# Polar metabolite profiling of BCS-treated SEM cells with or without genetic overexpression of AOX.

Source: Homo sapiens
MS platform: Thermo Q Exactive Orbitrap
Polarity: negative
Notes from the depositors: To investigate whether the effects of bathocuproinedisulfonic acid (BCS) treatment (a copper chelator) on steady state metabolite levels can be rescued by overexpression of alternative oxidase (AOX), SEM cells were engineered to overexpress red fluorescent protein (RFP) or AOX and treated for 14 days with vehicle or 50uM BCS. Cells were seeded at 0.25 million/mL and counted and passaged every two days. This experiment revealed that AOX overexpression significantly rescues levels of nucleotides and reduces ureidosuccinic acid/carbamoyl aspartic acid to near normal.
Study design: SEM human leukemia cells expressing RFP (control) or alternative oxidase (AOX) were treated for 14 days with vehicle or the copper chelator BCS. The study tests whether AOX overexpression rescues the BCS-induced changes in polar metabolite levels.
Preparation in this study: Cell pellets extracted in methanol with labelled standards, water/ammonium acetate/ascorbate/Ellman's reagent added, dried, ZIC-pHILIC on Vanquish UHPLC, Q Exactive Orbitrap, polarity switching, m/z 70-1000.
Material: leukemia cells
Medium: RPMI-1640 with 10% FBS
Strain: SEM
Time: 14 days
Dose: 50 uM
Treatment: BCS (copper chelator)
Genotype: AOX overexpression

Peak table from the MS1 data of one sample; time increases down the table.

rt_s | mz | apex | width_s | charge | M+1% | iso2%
364 | 136.101 | 1.3e5 | 12 | - | - | -
364 | 291.974 | 1.2e5 | 12 | - | - | -
364 | 103.040 | 1.0e5 | 24 | - | - | -
364 | 248.002 | 7.9e4 | 3 | - | - | -
365 | 365.036 | 5.7e5 | 19 | 1 | 23 | -
365 | 130.023 | 1.3e6 | 27 | - | - | -
365 | 83.014 | 1.1e6 | 25 | - | - | -
365 | 364.052 | 8.8e5 | 16 | - | - | -
365 | 538.012 | 6.0e5 | 30 | 1 | 32 | -
365 | 148.033 | 3.4e5 | 30 | - | - | -
365 | 427.054 | 2.8e5 | 18 | - | - | -
365 | 118.014 | 2.5e5 | 22 | - | - | -
365 | 131.023 | 2.4e5 | 22 | - | - | -
365 | 247.011 | 2.4e5 | 13 | - | - | -
365 | 219.015 | 2.3e5 | 30 | - | - | -
365 | 418.043 | 2.2e5 | 7 | - | - | -
365 | 527.042 | 1.9e5 | 19 | - | - | -
365 | 210.983 | 1.7e5 | 18 | - | - | -
365 | 389.053 | 1.6e5 | 4 | - | - | -
365 | 100.004 | 1.4e5 | 15 | - | - | -
365 | 72.993 | 1.4e5 | 18 | - | - | -
365 | 415.009 | 1.3e5 | 20 | - | - | -
365 | 218.023 | 1.3e5 | 34 | - | - | -
365 | 277.943 | 1.3e5 | 4 | - | - | -
365 | 608.974 | 1.3e5 | 21 | - | - | -
365 | 372.026 | 1.3e5 | 16 | - | - | -
365 | 218.031 | 1.1e5 | 6 | - | - | -
365 | 230.018 | 9.3e4 | 9 | - | - | -
365 | 245.039 | 8.6e4 | 7 | - | - | -
365 | 503.195 | 6.7e4 | 4 | - | - | -
367 | 135.030 | 1.1e6 | 75 | - | - | -
367 | 115.003 | 4.5e5 | 24 | - | - | -
367 | 84.332 | 2.5e5 | 28 | - | - | -
367 | 407.028 | 1.8e5 | 21 | - | - | -
367 | 87.885 | 1.7e5 | 6 | - | - | -
367 | 80.779 | 1.7e5 | 45 | - | - | -
367 | 271.035 | 1.2e5 | 31 | - | - | -
367 | 394.884 | 1.1e5 | 6 | - | - | -
367 | 142.014 | 1.0e5 | 31 | - | - | -
367 | 248.080 | 8.4e4 | 6 | - | - | -
